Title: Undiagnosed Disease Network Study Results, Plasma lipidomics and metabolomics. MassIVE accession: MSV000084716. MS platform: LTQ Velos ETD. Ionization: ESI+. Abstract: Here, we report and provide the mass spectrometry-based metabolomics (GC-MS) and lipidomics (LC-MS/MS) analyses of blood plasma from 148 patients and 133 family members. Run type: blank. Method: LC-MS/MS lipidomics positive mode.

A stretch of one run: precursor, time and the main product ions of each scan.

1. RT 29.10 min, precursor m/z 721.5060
397.3064 10 | 549.5417 7 | 636.4694 16 | 639.2844 9 | 661.2986 14 | 662.4688 8 | 663.4551 17 | 702.7094 17 | 703.6441 13 | 721.4988 100

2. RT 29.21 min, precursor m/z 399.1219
199.0762 17 | 213.0788 17 | 255.1670 14 | 296.3251 16 | 299.1639 100 | 317.1720 11 | 339.2353 9 | 341.2737 9 | 380.3141 7 | 381.2856 29

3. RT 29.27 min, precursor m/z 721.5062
397.4210 24 | 415.1251 28 | 469.3740 26 | 636.4517 90 | 639.3224 35 | 661.3300 100 | 663.5599 79 | 702.7177 31 | 703.5840 72 | 704.5299 62

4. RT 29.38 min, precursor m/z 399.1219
199.0977 19 | 213.1234 12 | 255.2567 12 | 296.3500 13 | 299.1621 100 | 317.1852 7 | 325.2483 7 | 339.2484 8 | 341.2143 10 | 381.2304 21

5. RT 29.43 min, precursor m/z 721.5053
397.3210 7 | 617.6541 6 | 636.3113 18 | 639.1780 8 | 640.1503 5 | 661.5118 12 | 663.6174 8 | 702.6937 6 | 703.6414 12 | 721.5015 100

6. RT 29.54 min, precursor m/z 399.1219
199.0130 13 | 213.0732 12 | 255.1866 13 | 296.2932 11 | 299.1127 100 | 317.1048 6 | 339.1964 10 | 341.1926 9 | 380.3420 6 | 381.3090 23

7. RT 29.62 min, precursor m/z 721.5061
634.5577 31 | 636.4000 100 | 639.2404 64 | 640.0375 38 | 653.2601 45 | 660.9635 32 | 661.8011 33 | 663.5192 61 | 702.8347 71 | 703.7349 67

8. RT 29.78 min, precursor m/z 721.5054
636.4113 90 | 639.1841 52 | 653.2173 33 | 660.9247 47 | 661.5777 58 | 663.5265 53 | 676.9468 56 | 703.5538 100 | 704.5562 37 | 713.2501 36

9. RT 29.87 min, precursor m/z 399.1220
199.0665 18 | 213.1323 13 | 255.1485 13 | 267.0887 6 | 299.0749 100 | 311.1726 9 | 317.1355 6 | 339.0853 11 | 341.2767 7 | 381.2601 22

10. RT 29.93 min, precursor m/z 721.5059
397.2590 34 | 636.3940 100 | 639.2098 75 | 640.1909 32 | 653.0396 37 | 661.4554 59 | 663.1539 29 | 663.8813 30 | 694.6392 27 | 703.6066 55

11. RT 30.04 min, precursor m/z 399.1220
199.0870 18 | 213.1468 12 | 251.1885 6 | 255.2283 13 | 296.3257 13 | 299.1529 100 | 317.1812 10 | 339.2742 14 | 341.2929 7 | 381.3558 28

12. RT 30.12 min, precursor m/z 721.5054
415.2641 40 | 635.4703 42 | 636.4396 82 | 637.2565 28 | 639.3184 70 | 653.2794 34 | 661.4583 89 | 663.4582 77 | 703.5975 100 | 704.5938 45

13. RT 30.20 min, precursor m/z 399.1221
198.9786 20 | 213.1668 15 | 255.1877 16 | 299.1694 100 | 317.1587 6 | 339.1829 14 | 341.2151 13 | 353.4324 7 | 380.2657 8 | 381.3109 19

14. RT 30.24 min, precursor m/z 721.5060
636.4235 100 | 637.3380 29 | 639.2068 85 | 653.0252 48 | 661.3885 74 | 663.4771 39 | 677.7498 27 | 702.7483 39 | 703.7416 76 | 704.6679 28

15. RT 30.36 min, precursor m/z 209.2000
139.1589 9 | 149.0210 100 | 167.0285 50 | 182.1804 8 | 191.0187 90

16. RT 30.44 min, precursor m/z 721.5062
397.2306 32 | 635.6258 23 | 636.3923 100 | 639.0948 44 | 640.0684 28 | 653.2244 22 | 661.2443 47 | 663.4321 82 | 702.6417 23 | 703.6703 67

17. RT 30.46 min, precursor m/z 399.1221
199.1777 13 | 213.0509 13 | 255.3098 15 | 299.1838 100 | 317.2018 10 | 338.6873 7 | 339.3488 6 | 341.3022 8 | 363.1103 4 | 381.1662 24

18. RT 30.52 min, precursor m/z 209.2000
149.0076 100 | 153.1764 3 | 166.9926 61 | 190.9879 92 | 192.1152 5

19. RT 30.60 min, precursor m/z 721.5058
571.0800 24 | 595.3458 24 | 636.3735 100 | 637.1159 37 | 639.3013 47 | 661.4109 37 | 663.5570 55 | 702.8374 30 | 703.5211 69 | 704.4803 38

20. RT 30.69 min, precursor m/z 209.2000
139.1522 8 | 149.0033 100 | 166.9293 53 | 182.2307 8 | 190.9711 87

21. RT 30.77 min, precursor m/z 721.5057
604.3094 28 | 636.4205 100 | 637.3286 35 | 639.1984 42 | 640.1011 46 | 661.5273 34 | 663.6351 64 | 702.9377 37 | 703.7331 40 | 704.5765 32

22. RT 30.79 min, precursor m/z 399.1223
199.0393 12 | 213.0711 11 | 255.2559 11 | 296.3677 10 | 299.1642 100 | 317.1727 6 | 339.1292 10 | 341.3254 7 | 380.2935 4 | 381.2805 23

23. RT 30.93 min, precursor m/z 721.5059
635.6942 37 | 636.4203 61 | 637.0876 36 | 638.9421 81 | 661.2733 74 | 662.4149 56 | 663.3956 86 | 702.5757 72 | 703.4733 100 | 704.6228 45

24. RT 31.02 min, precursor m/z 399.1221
199.0494 19 | 213.0787 19 | 255.2414 14 | 296.3687 9 | 299.1502 100 | 317.1204 11 | 341.2728 8 | 353.3983 9 | 380.4542 8 | 381.3665 18

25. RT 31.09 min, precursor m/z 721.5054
397.3221 27 | 636.1769 100 | 636.8976 44 | 639.1962 44 | 640.0151 30 | 654.1394 29 | 661.1643 56 | 662.0755 27 | 663.5048 55 | 703.7104 92

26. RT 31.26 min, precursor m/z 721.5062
397.2212 27 | 533.3716 29 | 636.0774 100 | 637.0883 36 | 639.2701 36 | 640.1727 37 | 661.4483 74 | 663.5333 82 | 703.6686 79 | 704.7078 35

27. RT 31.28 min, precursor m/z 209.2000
139.1233 7 | 149.0425 100 | 167.0502 39 | 191.0323 84

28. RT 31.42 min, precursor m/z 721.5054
635.2549 23 | 636.4384 100 | 639.2148 42 | 639.9064 37 | 661.6150 70 | 662.5406 34 | 663.7462 67 | 702.6470 37 | 703.7006 79 | 704.5232 47

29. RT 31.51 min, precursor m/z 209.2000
139.0696 10 | 148.9665 100 | 166.9063 50 | 182.1791 8 | 190.1966 4 | 191.0049 73

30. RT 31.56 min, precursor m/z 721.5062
571.0981 38 | 636.3516 100 | 637.1913 48 | 639.8824 35 | 661.5828 50 | 663.6046 68 | 674.6577 25 | 702.7455 69 | 703.8386 40 | 704.6086 38

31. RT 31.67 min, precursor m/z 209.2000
139.0986 7 | 149.0162 100 | 167.0099 44 | 182.1950 11 | 191.0030 72

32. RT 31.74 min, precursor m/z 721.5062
397.3609 60 | 581.5521 33 | 635.8185 61 | 636.4565 58 | 637.2717 40 | 639.2322 35 | 661.7023 42 | 663.3060 92 | 703.5204 100 | 704.5447 57

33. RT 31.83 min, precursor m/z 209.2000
139.0784 13 | 148.9781 100 | 151.1557 3 | 167.0288 53 | 182.1491 7 | 190.9743 90

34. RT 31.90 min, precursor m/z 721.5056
397.2243 38 | 595.3083 34 | 636.3355 100 | 637.3190 56 | 639.0580 87 | 661.0225 42 | 663.3748 43 | 664.2892 34 | 702.6231 37 | 703.6285 56

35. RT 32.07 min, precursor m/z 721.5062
397.3127 67 | 623.3951 28 | 636.0306 78 | 637.1647 40 | 639.1071 52 | 661.5203 42 | 663.4254 59 | 702.7036 41 | 703.4654 100 | 704.6031 48

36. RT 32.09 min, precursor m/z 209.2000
139.1417 11 | 149.0251 100 | 167.0473 61 | 189.1166 4 | 190.0429 4 | 191.0748 100

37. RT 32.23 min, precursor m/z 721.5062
397.3076 34 | 595.4008 33 | 623.6633 27 | 636.3320 100 | 639.1698 47 | 653.0834 32 | 661.5773 48 | 663.5538 96 | 702.6073 30 | 703.4672 46

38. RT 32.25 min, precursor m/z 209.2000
139.1036 10 | 148.9797 97 | 151.1093 4 | 166.9128 42 | 182.1820 8 | 190.9626 100

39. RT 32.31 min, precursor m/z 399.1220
199.0799 18 | 213.0569 15 | 255.0417 17 | 296.3558 8 | 299.0785 100 | 311.1977 6 | 339.1921 7 | 341.2297 11 | 380.3930 7 | 381.3287 15

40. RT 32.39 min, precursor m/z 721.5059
617.3222 23 | 636.3123 100 | 639.1492 24 | 639.9920 37 | 661.2798 78 | 663.5404 80 | 685.7322 24 | 702.6557 58 | 703.6974 66 | 704.5768 53

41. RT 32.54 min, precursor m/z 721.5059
397.4246 42 | 571.0905 32 | 636.1435 63 | 637.1291 54 | 638.9535 34 | 661.4451 57 | 663.5790 67 | 690.5780 35 | 702.9196 72 | 703.7971 100

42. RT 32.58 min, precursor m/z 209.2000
139.0986 9 | 149.0317 100 | 151.1262 3 | 167.0655 44 | 191.0234 94

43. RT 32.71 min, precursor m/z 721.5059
595.3870 33 | 633.5828 27 | 636.2636 62 | 636.9637 24 | 639.0889 41 | 640.1384 57 | 661.5287 47 | 663.7043 33 | 702.6650 38 | 703.6699 100

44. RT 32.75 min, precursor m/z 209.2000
139.1454 6 | 149.0352 100 | 167.0222 51 | 191.0406 89 | 192.0506 4

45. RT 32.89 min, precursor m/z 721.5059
595.3767 39 | 634.9112 31 | 636.1683 100 | 636.9788 44 | 639.2169 51 | 640.0865 34 | 653.2681 39 | 661.0884 74 | 663.3860 85 | 703.6324 88

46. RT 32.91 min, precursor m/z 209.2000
139.1347 6 | 148.9934 100 | 166.9918 44 | 191.0052 84

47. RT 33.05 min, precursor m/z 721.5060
623.7397 8 | 636.3405 23 | 637.3131 8 | 639.0965 14 | 661.5569 15 | 663.5416 22 | 702.7269 13 | 703.8418 24 | 704.8080 10 | 721.5080 100

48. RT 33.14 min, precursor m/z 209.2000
139.1721 8 | 149.0028 100 | 167.0535 50 | 182.1538 10 | 190.9700 84

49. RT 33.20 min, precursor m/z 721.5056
397.3741 41 | 636.3362 100 | 637.0988 42 | 639.5258 52 | 653.1928 47 | 661.3246 49 | 663.2936 37 | 702.7073 44 | 703.7488 80 | 704.7107 32

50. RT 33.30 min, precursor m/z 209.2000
139.0569 6 | 148.9762 100 | 167.0942 41 | 182.2280 9 | 191.0074 87

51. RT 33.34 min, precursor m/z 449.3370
285.1589 100 | 299.1351 24 | 334.0290 30 | 364.0901 46 | 367.0582 61 | 381.1691 61 | 389.3399 88 | 391.3276 55 | 431.4277 100 | 432.3824 28

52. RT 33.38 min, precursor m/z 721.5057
397.2361 24 | 636.3221 100 | 637.1866 21 | 639.3135 45 | 640.0403 30 | 647.5438 19 | 661.3940 21 | 663.3777 38 | 702.7966 44 | 703.6274 68

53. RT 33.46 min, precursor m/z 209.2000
139.1256 14 | 149.0005 100 | 151.0934 5 | 167.0243 52 | 182.2145 6 | 190.9782 100

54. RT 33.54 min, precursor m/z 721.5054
397.3075 36 | 595.3375 35 | 635.8677 56 | 636.5266 54 | 639.2484 60 | 660.7575 32 | 661.4675 63 | 662.3531 38 | 663.5806 56 | 703.8466 100

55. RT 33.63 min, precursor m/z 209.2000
139.1044 6 | 148.9791 93 | 166.9875 49 | 191.0496 100

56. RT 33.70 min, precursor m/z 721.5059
379.4500 25 | 397.3843 23 | 623.7188 27 | 636.3031 100 | 639.4682 49 | 661.4830 78 | 663.4628 30 | 685.6249 25 | 703.1511 68 | 703.8723 31

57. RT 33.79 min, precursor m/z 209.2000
139.1063 12 | 149.0378 100 | 166.9715 49 | 182.2227 14 | 191.0408 88

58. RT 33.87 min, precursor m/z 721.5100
397.2852 40 | 623.6165 40 | 636.2557 91 | 639.3790 51 | 640.1148 37 | 661.4545 100 | 662.8217 84 | 663.4537 92 | 702.6573 67 | 703.6086 100

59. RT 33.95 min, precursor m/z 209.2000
139.1764 8 | 149.0039 100 | 151.1917 3 | 166.9983 56 | 182.2050 10 | 191.0274 86

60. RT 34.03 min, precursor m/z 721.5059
397.3737 53 | 443.2407 43 | 595.1715 46 | 636.4257 100 | 639.2583 48 | 661.2458 79 | 663.6083 84 | 702.8573 51 | 703.7919 50 | 704.6403 83
